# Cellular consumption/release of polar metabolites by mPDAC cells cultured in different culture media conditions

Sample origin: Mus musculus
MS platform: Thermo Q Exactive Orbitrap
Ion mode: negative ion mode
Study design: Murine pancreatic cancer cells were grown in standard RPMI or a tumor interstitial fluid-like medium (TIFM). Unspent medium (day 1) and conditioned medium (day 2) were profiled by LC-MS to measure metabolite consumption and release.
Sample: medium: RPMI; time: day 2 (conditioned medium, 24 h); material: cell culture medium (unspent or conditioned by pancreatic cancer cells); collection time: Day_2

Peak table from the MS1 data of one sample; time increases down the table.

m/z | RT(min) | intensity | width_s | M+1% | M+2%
138.022 | 9.27 | 6.3e4 | 14 | - | -
469.730 | 9.27 | 5.3e4 | 11 | - | -
188.417 | 9.27 | 5.1e4 | 26 | - | -
506.357 | 9.27 | 4.8e4 | 21 | - | -
295.009 | 9.29 | 1.7e5 | 31 | - | -
260.982 | 9.29 | 1.4e5 | 24 | - | -
96.986 | 9.29 | 1.3e5 | 19 | - | -
85.013 | 9.29 | 9.5e4 | 27 | - | -
168.838 | 9.29 | 8.5e4 | 6 | - | -
823.960 | 9.29 | 4.7e4 | 11 | - | -
102.876 | 9.29 | 3.5e4 | 37 | - | -
94.204 | 9.29 | 3.4e4 | 11 | - | -
180.068 | 9.29 | 3.0e4 | 7 | - | -
215.004 | 9.31 | 2.4e5 | 8 | - | -
217.061 | 9.31 | 9.7e4 | 7 | - | -
215.009 | 9.31 | 8.3e4 | 22 | - | -
216.999 | 9.31 | 7.9e4 | 8 | - | -
255.824 | 9.33 | 1.3e5 | 11 | - | -
215.018 | 9.33 | 1.1e5 | 20 | - | -
284.064 | 9.33 | 9.6e4 | 27 | - | -
116.973 | 9.33 | 7.0e4 | 19 | - | -
190.040 | 9.33 | 5.3e4 | 13 | - | -
128.973 | 9.33 | 4.0e4 | 15 | - | -
405.082 | 9.33 | 3.4e4 | 18 | - | -
143.302 | 9.33 | 2.5e4 | 8 | - | -
86.409 | 9.33 | 2.4e4 | 14 | - | -
98.977 | 9.35 | 1.7e5 | 21 | - | -
217.021 | 9.35 | 1.4e5 | 18 | - | -
94.978 | 9.35 | 1.2e5 | 11 | - | -
182.086 | 9.35 | 9.3e4 | 17 | - | -
259.818 | 9.35 | 5.6e4 | 9 | - | -
99.008 | 9.35 | 3.0e4 | 8 | - | -
257.821 | 9.37 | 1.3e5 | 13 | - | -
217.043 | 9.37 | 1.1e5 | 21 | - | -
214.994 | 9.37 | 8.4e4 | 19 | - | -
464.097 | 9.37 | 6.7e4 | 20 | - | -
237.016 | 9.37 | 5.9e4 | 24 | - | -
176.995 | 9.37 | 4.5e4 | 14 | - | -
113.000 | 9.37 | 4.4e4 | 19 | - | -
312.354 | 9.37 | 3.8e4 | 35 | - | -
85.030 | 9.39 | 2.0e5 | 8 | - | -
215.066 | 9.39 | 1.2e5 | 16 | - | -
638.079 | 9.39 | 7.6e4 | 12 | - | -
137.992 | 9.39 | 2.8e4 | 33 | - | -
93.443 | 9.39 | 2.1e4 | 11 | - | -
213.066 | 9.41 | 4.3e4 | 22 | - | -
214.020 | 9.41 | 3.6e4 | 5 | - | -
687.958 | 9.41 | 3.2e4 | 8 | - | -
212.023 | 9.43 | 8.3e4 | 11 | - | -
215.014 | 9.43 | 7.3e4 | 13 | - | -
166.995 | 9.43 | 4.4e4 | 26 | - | -
218.042 | 9.43 | 3.6e4 | 11 | - | -
115.971 | 9.43 | 2.4e4 | 5 | - | -
103.898 | 9.43 | 2.3e4 | 18 | - | -
340.992 | 9.45 | 4.8e4 | 11 | - | -
155.060 | 9.45 | 3.8e4 | 11 | - | -
328.030 | 9.45 | 3.1e4 | 9 | - | -
74.212 | 9.45 | 2.5e4 | 27 | - | -
157.125 | 9.45 | 2.0e4 | 5 | - | -
129.020 | 9.47 | 1.8e5 | 15 | - | -
215.004 | 9.47 | 1.3e5 | 16 | - | -
215.069 | 9.47 | 7.5e4 | 9 | - | -
214.076 | 9.47 | 4.7e4 | 18 | - | -
159.067 | 9.47 | 3.4e4 | 18 | - | -
463.825 | 9.47 | 3.1e4 | 9 | - | -
85.196 | 9.47 | 2.9e4 | 11 | - | -
121.884 | 9.47 | 2.6e4 | 14 | - | -
185.966 | 9.47 | 2.3e4 | 8 | - | -
176.046 | 9.49 | 8.3e4 | 12 | - | -
326.126 | 9.49 | 8.1e4 | 9 | - | -
134.037 | 9.49 | 6.6e4 | 13 | - | -
174.018 | 9.49 | 4.7e4 | 12 | - | -
122.026 | 9.49 | 4.1e4 | 21 | - | -
335.034 | 9.49 | 3.7e4 | 5 | - | -
753.820 | 9.49 | 3.0e4 | 6 | - | -
128.998 | 9.49 | 2.6e4 | 58 | - | -
340.149 | 9.51 | 1.5e5 | 16 | - | -
87.046 | 9.51 | 5.5e4 | 39 | - | -
553.833 | 9.51 | 5.4e4 | 7 | - | -
188.011 | 9.51 | 5.3e4 | 8 | - | -
159.463 | 9.51 | 5.1e4 | 15 | - | -
271.375 | 9.51 | 3.6e4 | 6 | - | -
154.948 | 9.51 | 3.6e4 | 18 | - | -
184.706 | 9.51 | 2.7e4 | 13 | - | -
72.690 | 9.51 | 2.1e4 | 14 | - | -
179.052 | 9.53 | 1.3e5 | 19 | - | -
195.052 | 9.53 | 1.1e5 | 12 | - | -
232.927 | 9.53 | 4.2e4 | 7 | - | -
98.768 | 9.53 | 2.8e4 | 12 | - | -
316.029 | 9.53 | 2.8e4 | 14 | - | -
332.099 | 9.55 | 5.1e4 | 11 | - | -
203.019 | 9.55 | 4.1e4 | 21 | - | -
85.190 | 9.55 | 3.0e4 | 18 | - | -
148.992 | 9.55 | 2.9e4 | 19 | - | -
104.004 | 9.55 | 2.7e4 | 9 | - | -
166.874 | 9.55 | 2.4e4 | 8 | - | -
93.007 | 9.55 | 2.0e4 | 14 | - | -
268.097 | 9.57 | 1.2e5 | 12 | - | -
125.002 | 9.57 | 6.7e4 | 8 | - | -
140.073 | 9.57 | 3.5e4 | 34 | - | -
149.316 | 9.57 | 3.0e4 | 25 | - | -
143.072 | 9.57 | 2.6e4 | 11 | - | -
145.032 | 9.57 | 2.6e4 | 15 | - | -
88.778 | 9.57 | 2.3e4 | 13 | - | -
215.063 | 9.59 | 8.8e4 | 20 | - | -
195.081 | 9.59 | 7.7e4 | 8 | - | -
215.013 | 9.59 | 5.4e4 | 11 | - | -
159.582 | 9.59 | 4.8e4 | 26 | - | -
135.046 | 9.59 | 4.7e4 | 21 | - | -
277.035 | 9.59 | 4.1e4 | 20 | - | -
212.056 | 9.59 | 4.0e4 | 5 | - | -
668.002 | 9.59 | 3.3e4 | 12 | - | -
358.109 | 9.59 | 3.2e4 | 8 | - | -
217.005 | 9.59 | 3.1e4 | 6 | - | -
214.988 | 9.59 | 3.1e4 | 11 | - | -
469.117 | 9.59 | 2.9e4 | 14 | - | -
876.377 | 9.59 | 2.9e4 | 12 | - | -
109.239 | 9.59 | 2.2e4 | 11 | - | -
105.039 | 9.61 | 1.6e5 | 20 | - | -
215.052 | 9.61 | 8.3e4 | 7 | - | -
276.105 | 9.61 | 7.7e4 | 16 | - | -
165.042 | 9.61 | 7.5e4 | 13 | - | -
256.238 | 9.61 | 3.3e4 | 11 | - | -
260.995 | 9.61 | 3.0e4 | 14 | - | -
340.568 | 9.61 | 2.4e4 | 12 | - | -
460.116 | 9.61 | 2.3e4 | 8 | - | -
169.819 | 9.61 | 2.3e4 | 13 | - | -
170.059 | 9.63 | 2.4e5 | 13 | - | -
463.097 | 9.63 | 2.2e5 | 20 | - | -
123.049 | 9.63 | 1.8e5 | 27 | - | -
282.068 | 9.63 | 1.2e5 | 16 | - | -
149.056 | 9.63 | 1.2e5 | 29 | - | -
141.992 | 9.63 | 9.9e4 | 15 | - | -
308.121 | 9.63 | 6.5e4 | 12 | - | -
257.035 | 9.63 | 6.3e4 | 15 | - | -
233.046 | 9.63 | 3.1e4 | 9 | - | -
667.465 | 9.63 | 3.1e4 | 14 | - | -
85.163 | 9.63 | 2.7e4 | 18 | - | -
204.058 | 9.65 | 1.1e5 | 37 | - | -
239.025 | 9.65 | 9.8e4 | 16 | - | -
159.523 | 9.65 | 8.7e4 | 16 | - | -
142.997 | 9.65 | 7.3e4 | 20 | - | -
245.030 | 9.65 | 7.0e4 | 15 | - | -
316.137 | 9.65 | 6.1e4 | 12 | - | -
205.037 | 9.65 | 5.6e4 | 31 | - | -
278.983 | 9.65 | 4.0e4 | 25 | - | -
89.044 | 9.65 | 3.7e4 | 24 | - | -
197.527 | 9.65 | 3.2e4 | 24 | - | -
271.349 | 9.65 | 2.9e4 | 7 | - | -
115.920 | 9.65 | 2.0e4 | 8 | - | -
222.064 | 9.67 | 1.9e5 | 26 | - | -
264.074 | 9.67 | 1.5e5 | 24 | - | -
194.047 | 9.67 | 1.5e5 | 14 | - | -
553.192 | 9.67 | 1.3e5 | 12 | - | -
321.083 | 9.67 | 6.4e4 | 8 | - | -
335.002 | 9.67 | 5.0e4 | 8 | - | -
215.117 | 9.67 | 3.4e4 | 5 | - | -
188.439 | 9.67 | 3.2e4 | 8 | - | -
74.202 | 9.67 | 3.0e4 | 5 | - | -
237.871 | 9.67 | 2.9e4 | 32 | - | -
436.948 | 9.67 | 2.4e4 | 18 | - | -
381.104 | 9.68 | 1.7e5 | 15 | - | -
201.040 | 9.68 | 1.6e5 | 24 | - | -
74.024 | 9.68 | 1.1e5 | 19 | - | -
153.018 | 9.68 | 1.0e5 | 22 | - | -
83.014 | 9.68 | 9.2e4 | 22 | - | -
225.063 | 9.68 | 7.9e4 | 28 | - | -
445.086 | 9.68 | 7.8e4 | 19 | - | -
136.053 | 9.68 | 7.4e4 | 32 | - | -
462.100 | 9.68 | 7.3e4 | 19 | - | -
569.155 | 9.68 | 5.3e4 | 8 | - | -
221.014 | 9.68 | 5.1e4 | 12 | - | -
552.195 | 9.68 | 4.5e4 | 12 | - | -
299.101 | 9.68 | 4.3e4 | 12 | - | -
97.030 | 9.68 | 4.1e4 | 26 | - | -
275.120 | 9.68 | 3.1e4 | 11 | - | -
137.987 | 9.68 | 2.8e4 | 12 | - | -
133.802 | 9.68 | 2.6e4 | 14 | - | -
462.132 | 9.68 | 2.4e4 | 11 | - | -
105.039 | 9.70 | 1.8e5 | 15 | - | -
75.009 | 9.70 | 9.7e4 | 32 | - | -
206.057 | 9.70 | 4.8e4 | 13 | - | -
464.101 | 9.70 | 4.7e4 | 11 | - | -
184.074 | 9.70 | 4.2e4 | 21 | - | -
248.074 | 9.70 | 4.2e4 | 22 | - | -
99.046 | 9.70 | 3.9e4 | 25 | - | -
340.997 | 9.70 | 3.8e4 | 27 | - | -
263.040 | 9.70 | 3.3e4 | 12 | - | -
387.125 | 9.70 | 2.9e4 | 14 | - | -
197.959 | 9.70 | 2.7e4 | 8 | - | -
183.494 | 9.70 | 2.1e4 | 8 | - | -
546.176 | 9.72 | 1.8e5 | 16 | - | -
125.025 | 9.72 | 1.6e5 | 26 | - | -
179.066 | 9.72 | 7.7e4 | 9 | - | -
115.041 | 9.72 | 7.6e4 | 33 | - | -
73.030 | 9.72 | 6.8e4 | 26 | - | -
287.088 | 9.72 | 4.4e4 | 9 | - | -
99.008 | 9.72 | 4.4e4 | 13 | - | -
211.074 | 9.72 | 4.1e4 | 16 | - | -
221.008 | 9.72 | 3.5e4 | 22 | - | -
100.031 | 9.72 | 2.6e4 | 5 | - | -
535.160 | 9.74 | 6.3e4 | 8 | - | -
129.057 | 9.74 | 5.4e4 | 16 | - | -
249.049 | 9.74 | 5.2e4 | 6 | - | -
94.989 | 9.74 | 5.1e4 | 18 | - | -
417.191 | 9.74 | 4.7e4 | 14 | - | -
207.038 | 9.74 | 4.4e4 | 6 | - | -
216.296 | 9.74 | 4.0e4 | 25 | - | -
98.788 | 9.74 | 3.6e4 | 12 | - | -
118.981 | 9.74 | 3.0e4 | 16 | - | -
115.950 | 9.74 | 2.7e4 | 12 | - | -
115.906 | 9.74 | 2.6e4 | 8 | - | -
79.106 | 9.74 | 2.5e4 | 27 | - | -
125.903 | 9.74 | 2.3e4 | 7 | - | -
74.195 | 9.74 | 2.2e4 | 7 | - | -
356.092 | 9.76 | 1.3e5 | 11 | - | -
144.040 | 9.76 | 1.1e5 | 25 | - | -
347.110 | 9.76 | 1.1e5 | 9 | - | -
227.067 | 9.76 | 8.2e4 | 9 | - | -
638.079 | 9.76 | 7.9e4 | 19 | - | -
72.018 | 9.76 | 6.0e4 | 22 | - | -
423.934 | 9.76 | 4.6e4 | 18 | - | -
172.062 | 9.76 | 4.5e4 | 19 | - | -
350.359 | 9.76 | 4.4e4 | 20 | - | -
403.106 | 9.76 | 4.0e4 | 9 | - | -
85.188 | 9.76 | 3.4e4 | 19 | - | -
107.036 | 9.76 | 3.0e4 | 11 | - | -
144.137 | 9.76 | 3.0e4 | 34 | - | -
179.925 | 9.76 | 2.7e4 | 8 | - | -
111.491 | 9.76 | 2.6e4 | 29 | - | -
119.055 | 9.76 | 2.4e4 | 11 | - | -
123.869 | 9.76 | 2.4e4 | 9 | - | -
145.056 | 9.78 | 1.8e5 | 12 | - | -
145.070 | 9.78 | 1.5e5 | 13 | - | -
372.132 | 9.78 | 1.4e5 | 13 | - | -
147.067 | 9.78 | 1.3e5 | 6 | - | -
138.971 | 9.78 | 8.9e4 | 92 | - | -
159.525 | 9.78 | 8.6e4 | 8 | - | -
385.119 | 9.78 | 7.5e4 | 15 | - | -
360.014 | 9.78 | 7.4e4 | 28 | - | -
203.022 | 9.78 | 7.1e4 | 7 | - | -
335.097 | 9.78 | 7.0e4 | 7 | - | -
555.159 | 9.78 | 5.5e4 | 9 | - | -
239.067 | 9.78 | 5.2e4 | 7 | - | -
166.064 | 9.78 | 3.5e4 | 13 | - | -
124.003 | 9.78 | 3.3e4 | 31 | - | -
179.037 | 9.78 | 3.2e4 | 8 | - | -
117.436 | 9.78 | 3.2e4 | 42 | - | -
165.602 | 9.78 | 3.1e4 | 27 | - | -
189.078 | 9.78 | 3.1e4 | 50 | - | -
187.044 | 9.78 | 3.0e4 | 31 | - | -
287.175 | 9.78 | 2.8e4 | 45 | - | -
260.710 | 9.78 | 2.7e4 | 7 | - | -
167.045 | 9.80 | 2.3e5 | 15 | - | -
336.165 | 9.80 | 6.4e4 | 12 | - | -
481.167 | 9.80 | 6.4e4 | 7 | - | -
243.057 | 9.80 | 5.6e4 | 31 | - | -
184.063 | 9.80 | 4.8e4 | 19 | - | -
113.000 | 9.80 | 4.3e4 | 65 | - | -
384.522 | 9.80 | 3.6e4 | 11 | - | -
256.238 | 9.80 | 3.3e4 | 34 | - | -
116.073 | 9.80 | 3.0e4 | 47 | - | -
110.025 | 9.80 | 2.9e4 | 8 | - | -
82.637 | 9.80 | 2.8e4 | 34 | - | -
86.409 | 9.80 | 2.8e4 | 13 | - | -
74.198 | 9.80 | 2.5e4 | 13 | - | -
119.946 | 9.80 | 2.4e4 | 25 | - | -
85.200 | 9.80 | 2.4e4 | 20 | - | -
99.418 | 9.80 | 2.3e4 | 24 | - | -
94.773 | 9.80 | 2.3e4 | 19 | - | -
318.132 | 9.82 | 1.5e5 | 9 | - | -
463.116 | 9.82 | 8.1e4 | 8 | - | -
335.024 | 9.82 | 5.1e4 | 5 | - | -
486.184 | 9.82 | 5.0e4 | 5 | - | -
829.246 | 9.82 | 5.0e4 | 21 | - | -
662.391 | 9.82 | 4.5e4 | 35 | - | -
232.614 | 9.82 | 3.6e4 | 29 | - | -
115.943 | 9.82 | 3.6e4 | 15 | - | -
138.020 | 9.82 | 3.4e4 | 11 | - | -
395.753 | 9.82 | 3.2e4 | 24 | - | -
99.010 | 9.82 | 3.2e4 | 24 | - | -
86.021 | 9.82 | 3.0e4 | 20 | - | -
227.528 | 9.82 | 2.8e4 | 13 | - | -
137.981 | 9.82 | 2.8e4 | 12 | - | -
85.202 | 9.82 | 2.6e4 | 7 | - | -
97.989 | 9.82 | 2.5e4 | 13 | - | -
96.132 | 9.82 | 2.5e4 | 19 | - | -
138.039 | 9.82 | 2.3e4 | 13 | - | -
81.553 | 9.82 | 2.3e4 | 21 | - | -
201.636 | 9.82 | 2.3e4 | 31 | - | -
74.221 | 9.82 | 2.2e4 | 9 | - | -
149.076 | 9.84 | 2.3e5 | 12 | - | -
291.133 | 9.84 | 2.3e5 | 11 | - | -
146.060 | 9.84 | 2.3e5 | 13 | - | -
132.069 | 9.84 | 1.6e5 | 13 | - | -
683.180 | 9.84 | 1.5e5 | 14 | - | -
159.521 | 9.84 | 9.1e4 | 7 | - | -
79.958 | 9.84 | 9.0e4 | 7 | - | -
109.042 | 9.84 | 5.9e4 | 11 | - | -
175.026 | 9.84 | 5.5e4 | 12 | - | -
159.578 | 9.84 | 4.2e4 | 15 | - | -
329.089 | 9.84 | 3.9e4 | 25 | - | -
248.417 | 9.84 | 3.7e4 | 5 | - | -
92.470 | 9.84 | 3.5e4 | 35 | - | -
135.046 | 9.84 | 3.2e4 | 47 | - | -
469.730 | 9.84 | 3.1e4 | 11 | - | -
682.176 | 9.84 | 3.1e4 | 8 | - | -
463.865 | 9.84 | 2.8e4 | 13 | - | -
97.521 | 9.84 | 2.5e4 | 27 | - | -
113.812 | 9.84 | 2.3e4 | 7 | - | -
85.013 | 9.86 | 8.4e4 | 37 | - | -
159.517 | 9.86 | 7.8e4 | 5 | - | -
309.073 | 9.86 | 7.6e4 | 20 | - | -
300.081 | 9.86 | 7.2e4 | 7 | - | -
181.040 | 9.86 | 6.3e4 | 13 | - | -
152.084 | 9.86 | 5.2e4 | 8 | - | -
167.255 | 9.86 | 4.0e4 | 8 | - | -
662.408 | 9.86 | 3.9e4 | 20 | - | -
152.924 | 9.86 | 2.8e4 | 15 | - | -
82.274 | 9.86 | 2.1e4 | 14 | - | -
121.030 | 9.88 | 1.5e5 | 13 | - | -
145.046 | 9.88 | 1.3e5 | 7 | - | -
145.078 | 9.88 | 9.0e4 | 9 | - | -
229.046 | 9.88 | 7.4e4 | 13 | - | -
126.999 | 9.88 | 7.2e4 | 7 | - | -
296.150 | 9.88 | 7.2e4 | 11 | - | -
145.051 | 9.88 | 6.3e4 | 12 | - | -
445.066 | 9.88 | 6.2e4 | 11 | - | -
151.077 | 9.88 | 5.4e4 | 15 | - | -
119.018 | 9.88 | 5.4e4 | 11 | - | -
127.024 | 9.88 | 5.1e4 | 8 | - | -
127.898 | 9.88 | 3.6e4 | 29 | - | -
127.006 | 9.90 | 1.6e5 | 9 | - | -
79.958 | 9.90 | 1.5e5 | 5 | - | -
178.073 | 9.90 | 1.3e5 | 27 | - | -
96.985 | 9.90 | 1.3e5 | 77 | - | -
115.004 | 9.90 | 9.9e4 | 12 | - | -
127.005 | 9.90 | 8.8e4 | 15 | - | -
145.072 | 9.90 | 7.4e4 | 6 | - | -
385.055 | 9.90 | 3.9e4 | 19 | - | -
127.002 | 9.90 | 3.6e4 | 12 | - | -
260.774 | 9.90 | 2.6e4 | 12 | - | -
115.975 | 9.90 | 2.5e4 | 14 | - | -
320.559 | 9.90 | 2.1e4 | 15 | - | -
127.016 | 9.92 | 1.1e5 | 17 | - | -
201.073 | 9.92 | 4.8e4 | 11 | - | -
411.051 | 9.92 | 4.6e4 | 12 | - | -
209.125 | 9.92 | 3.3e4 | 7 | - | -
131.040 | 9.92 | 3.1e4 | 12 | - | -
85.241 | 9.92 | 2.8e4 | 7 | - | -
185.966 | 9.92 | 2.7e4 | 18 | - | -
360.118 | 9.92 | 2.7e4 | 27 | - | -
72.690 | 9.92 | 2.2e4 | 11 | - | -
293.101 | 9.94 | 1.7e5 | 14 | - | -
313.097 | 9.94 | 9.7e4 | 20 | - | -
277.117 | 9.94 | 9.3e4 | 11 | - | -
173.047 | 9.94 | 6.0e4 | 21 | - | -
126.015 | 9.94 | 6.0e4 | 19 | - | -
464.151 | 9.94 | 4.1e4 | 11 | - | -
279.009 | 9.94 | 3.9e4 | 15 | - | -
350.365 | 9.94 | 3.4e4 | 14 | - | -
115.968 | 9.94 | 3.1e4 | 11 | - | -
212.052 | 9.94 | 2.7e4 | 7 | - | -
112.133 | 9.94 | 2.7e4 | 5 | - | -
282.134 | 9.94 | 2.6e4 | 7 | - | -
224.257 | 9.94 | 2.2e4 | 8 | - | -
128.011 | 9.96 | 2.3e5 | 17 | - | -
278.099 | 9.96 | 1.2e5 | 12 | - | -
257.027 | 9.96 | 5.6e4 | 12 | - | -
176.058 | 9.96 | 4.3e4 | 20 | - | -
306.073 | 9.96 | 4.0e4 | 18 | - | -
335.001 | 9.96 | 3.8e4 | 9 | - | -
299.100 | 9.96 | 3.6e4 | 11 | - | -
421.120 | 9.96 | 3.6e4 | 11 | - | -
149.316 | 9.96 | 2.7e4 | 27 | - | -
276.010 | 9.96 | 2.6e4 | 9 | - | -
85.195 | 9.96 | 2.3e4 | 11 | - | -
254.028 | 9.96 | 2.2e4 | 8 | - | -
94.978 | 9.98 | 1.3e5 | 27 | - | -
394.110 | 9.98 | 1.2e5 | 9 | - | -
533.052 | 9.98 | 8.3e4 | 11 | - | -
405.033 | 9.98 | 7.1e4 | 9 | - | -
423.987 | 9.98 | 5.6e4 | 8 | - | -
95.026 | 9.98 | 5.5e4 | 14 | - | -
263.102 | 9.98 | 4.7e4 | 9 | - | -
199.002 | 9.98 | 4.0e4 | 77 | - | -
464.162 | 9.98 | 3.9e4 | 11 | - | -
577.016 | 9.98 | 3.3e4 | 8 | - | -
661.072 | 9.98 | 3.0e4 | 8 | - | -
261.254 | 9.98 | 2.9e4 | 13 | - | -
154.089 | 9.98 | 2.7e4 | 8 | - | -
141.021 | 9.98 | 2.7e4 | 15 | - | -
85.173 | 9.98 | 2.7e4 | 19 | - | -
74.213 | 9.98 | 2.6e4 | 16 | - | -
384.520 | 9.98 | 2.5e4 | 18 | - | -
264.921 | 9.98 | 2.2e4 | 9 | - | -
114.020 | 10.00 | 2.3e5 | 13 | - | -
126.009 | 10.00 | 2.0e5 | 18 | - | -
259.066 | 10.00 | 1.4e5 | 11 | - | -
427.015 | 10.00 | 8.5e4 | 13 | - | -
